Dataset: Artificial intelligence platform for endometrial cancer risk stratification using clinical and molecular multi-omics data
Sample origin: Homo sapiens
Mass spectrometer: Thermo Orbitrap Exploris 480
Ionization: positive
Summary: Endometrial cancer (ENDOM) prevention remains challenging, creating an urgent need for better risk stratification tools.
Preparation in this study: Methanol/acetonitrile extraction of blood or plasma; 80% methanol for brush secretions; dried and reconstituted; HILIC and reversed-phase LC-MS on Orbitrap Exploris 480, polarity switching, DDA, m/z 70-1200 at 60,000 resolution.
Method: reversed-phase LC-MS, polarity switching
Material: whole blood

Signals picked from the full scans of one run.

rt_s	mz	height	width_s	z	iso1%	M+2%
36	162.066	8.4e6	4	1	18	7
36	143.055	8.2e6	5	1	15	15
36	102.009	7.2e6	4	-	-	-
37	247.004	3.9e7	3	1	16	14
37	82.014	2.2e7	5	1	3	15
37	143.036	1.7e7	3	1	10	5
37	471.018	1.0e7	3	1	40	31
37	72.028	8.4e6	4	-	-	-
37	347.005	7.3e6	3	1	31	29
37	71.530	7.1e6	3	-	-	-
37	429.008	6.6e6	3	1	33	29
37	511.011	6.5e6	3	-	-	-
37	268.999	1.2e8	3	1	7	-
37	104.992	6.5e7	3	-	-	-
37	186.995	5.9e7	3	-	-	-
37	329.007	4.5e7	3	1	19	13
37	284.973	4.1e7	3	-	-	-
37	515.007	3.8e7	3	-	-	-
37	493.013	3.4e7	2	-	-	-
37	433.004	3.2e7	3	-	-	-
37	508.987	2.6e7	2	-	-	-
37	82.537	2.3e7	3	-	-	-
37	344.981	2.1e7	3	1	19	-
37	202.969	1.9e7	3	-	-	-
37	100.024	1.7e7	5	1	15	19
37	411.010	1.6e7	3	-	-	-
37	597.010	1.3e7	3	-	-	-
37	426.984	9.6e6	2	-	-	-
37	351.001	9.2e6	3	-	-	-
37	120.966	6.9e6	3	-	-	-
39	337.049	2.5e7	2	-	-	-
39	485.010	2.0e7	2	-	-	-
39	315.080	5.5e8	3	-	-	-
39	359.044	1.6e8	3	1	10	-
39	381.026	8.2e7	3	1	12	-
39	375.018	7.5e7	3	1	10	-
39	403.007	4.2e7	3	1	11	-
39	739.062	3.5e7	3	-	-	-
39	397.000	3.1e7	3	-	-	-
39	755.034	2.9e7	3	-	-	-
39	337.062	2.3e7	3	-	-	-
39	390.992	1.2e7	2	-	-	-
39	130.086	1.2e7	3	-	-	-
39	147.113	1.2e7	3	-	-	-
39	418.981	1.1e7	3	-	-	-
39	116.071	7.7e6	3	-	-	-
39	393.083	7.4e6	14	1	29	21
39	576.017	7.0e6	5	-	-	-
39	84.081	6.8e6	3	-	-	-
41	460.966	1.3e7	2	-	-	-
41	396.989	1.1e7	3	1	14	-
41	476.940	1.0e7	2	-	-	-
41	164.930	8.8e6	4	-	-	-
41	518.925	7.1e6	2	-	-	-
41	80.948	4.8e7	3	-	-	-
41	96.922	3.5e7	3	-	-	-
42	112.896	5.5e7	4	-	-	-
42	114.893	1.7e7	4	-	-	-
42	82.945	1.7e7	3	-	-	-
42	98.919	1.0e7	3	-	-	-
42	220.910	1.0e7	3	-	-	-
42	236.884	1.0e7	3	-	-	-
42	296.066	7.7e6	4	-	-	-
42	222.907	7.4e6	3	-	-	-
42	280.092	7.1e6	4	-	-	-
42	238.881	6.9e6	3	-	-	-
43	244.954	2.9e7	3	1	4	28
43	219.027	2.1e7	8	1	6	-
43	260.928	1.7e7	3	1	5	43
43	184.094	1.5e7	6	1	8	-
43	191.040	1.1e7	7	1	6	-
43	200.068	7.8e6	5	1	8	-
43	203.053	1.5e8	9	1	7	1
43	156.042	4.4e7	7	1	6	9
43	140.068	3.8e7	7	1	6	-
43	104.992	1.9e7	3	-	-	-
43	268.999	1.7e7	3	1	6	-
43	186.995	1.2e7	3	-	-	-
43	257.148	8.0e6	3	1	9	-
43	105.110	6.4e6	5	-	-	-
44	299.009	2.2e7	3	1	8	-
44	274.965	8.6e6	5	1	6	35
44	314.983	7.1e6	3	-	-	-
45	135.003	7.6e7	3	-	-	-
45	160.034	1.2e7	3	1	8	-
45	83.022	1.2e7	5	-	-	-
45	290.939	7.6e6	5	-	-	-
45	150.977	2.3e7	11	1	3	8
45	329.019	1.7e7	4	1	9	-
45	166.951	9.0e6	7	-	-	-
46	136.048	5.5e7	3	1	5	15
46	187.058	2.7e7	4	1	7	-
46	166.084	1.4e7	3	1	7	-
46	152.022	1.3e7	3	-	-	-
46	182.058	9.7e6	3	1	6	8
47	72.081	2.2e7	2	1	8	-
48	118.086	2.7e7	5	1	6	-
48	162.050	2.4e7	3	1	6	-
48	304.975	8.3e6	6	1	7	32
48	226.105	7.8e6	3	-	-	-
49	204.123	1.8e8	3	1	9	1
49	72.081	4.2e7	4	1	4	-
49	359.030	1.9e7	5	1	10	-
49	375.004	7.7e6	6	-	-	-
49	247.017	6.8e6	7	-	-	-
50	135.003	9.0e7	7	-	-	-
51	132.102	9.9e7	3	1	6	-
51	315.080	6.5e7	3	1	11	2
51	159.028	4.6e7	3	1	4	-
51	337.062	4.1e7	3	1	9	3
51	162.112	3.5e7	7	1	8	-
51	176.066	2.3e7	4	1	6	-
51	175.002	2.2e7	3	-	-	-
51	182.081	1.7e7	3	-	-	-
51	229.155	1.3e7	3	1	15	-
51	137.046	1.2e7	3	-	-	-
51	353.036	1.2e7	3	1	8	8
51	218.139	1.2e7	3	1	12	-
51	165.055	1.1e7	3	-	-	-
51	403.008	1.0e7	26	-	-	-
51	226.045	9.7e6	3	1	13	-
51	87.100	7.9e6	3	-	-	-
51	136.076	7.7e6	3	-	-	-
51	130.086	7.4e6	3	-	-	-
51	150.058	7.2e6	3	-	-	-
51	169.036	6.6e6	3	-	-	-
51	331.054	6.4e6	3	-	-	-
51	359.044	3.6e7	7	1	11	3
51	381.026	1.9e7	22	1	11	2
51	375.018	1.4e7	11	1	11	8
51	397.000	1.0e7	15	1	11	8
52	149.018	1.9e7	3	-	-	-
54	329.019	7.6e6	9	1	11	-
55	104.992	8.7e6	4	-	-	-
57	104.107	1.6e7	13	-	-	-
57	299.009	1.4e7	18	1	9	2
65	314.983	8.0e6	17	-	-	-
66	135.003	1.3e7	10	-	-	-
67	186.995	2.0e7	17	-	-	-
68	104.992	2.5e7	11	-	-	-
68	136.940	6.5e6	17	-	-	-
68	268.999	3.3e7	19	-	-	-
68	284.973	2.0e7	15	1	8	-
68	202.969	1.1e7	15	1	5	9
70	104.992	2.4e7	3	1	3	-
70	192.040	7.1e6	14	1	7	-
71	176.066	2.3e7	14	1	8	-
72	86.097	9.4e6	9	-	-	-
72	71.029	7.1e6	14	-	-	-
72	213.000	6.3e6	9	-	-	-
75	98.975	8.6e6	6	-	-	-
78	104.992	1.6e7	7	-	-	-
78	79.018	1.0e7	8	-	-	-
79	104.107	2.0e7	23	-	-	-
82	98.975	1.5e7	6	-	-	-
82	210.050	9.4e6	11	1	11	-
83	82.537	9.6e6	11	-	-	-
84	79.018	1.3e7	5	-	-	-
87	79.018	1.2e7	3	-	-	-
90	71.029	1.8e7	19	-	-	-
90	124.024	1.3e7	39	-	-	-
90	82.537	1.0e7	13	-	-	-
90	82.014	6.5e6	21	-	-	-
93	142.035	3.6e7	56	1	3	1
93	315.080	3.5e7	35	-	-	-
93	79.018	1.4e7	9	-	-	-
93	293.098	1.3e7	41	1	14	-
95	153.066	8.8e6	3	-	-	-
95	123.055	8.4e6	3	1	7	-
96	120.081	4.7e7	7	-	-	-
96	98.975	2.3e7	14	-	-	-
98	79.018	1.1e7	4	-	-	-
98	116.986	6.5e6	13	-	-	-
98	232.154	7.1e6	7	1	11	-
102	156.077	1.3e7	38	-	-	-
102	120.081	1.4e8	5	1	9	-
102	166.086	1.2e8	5	1	11	-
102	188.068	2.7e7	5	1	9	-
102	210.050	1.8e7	5	1	9	-
102	175.119	1.5e7	41	-	-	-
102	264.055	1.4e7	6	1	13	-
102	248.077	1.3e7	6	1	17	11
102	114.066	1.2e7	39	1	5	-
102	103.054	1.2e7	5	1	9	-
102	71.029	8.5e6	5	-	-	-
102	315.067	7.1e6	38	1	20	-
102	266.088	6.7e6	6	1	18	19
105	161.066	1.7e7	44	-	-	-
106	98.975	2.6e7	13	-	-	-
106	79.018	9.0e6	5	-	-	-
109	100.076	1.0e7	3	-	-	-
111	119.019	1.1e7	77	-	-	-
111	79.018	9.3e6	7	-	-	-
111	101.008	8.6e6	29	1	14	16
115	98.975	2.8e7	6	-	-	-
117	100.076	1.6e7	11	1	6	-
119	124.024	9.1e6	49	-	-	-
120	98.975	2.8e7	5	-	-	-
124	116.986	8.1e6	104	-	-	-
124	101.008	7.3e6	11	-	-	-
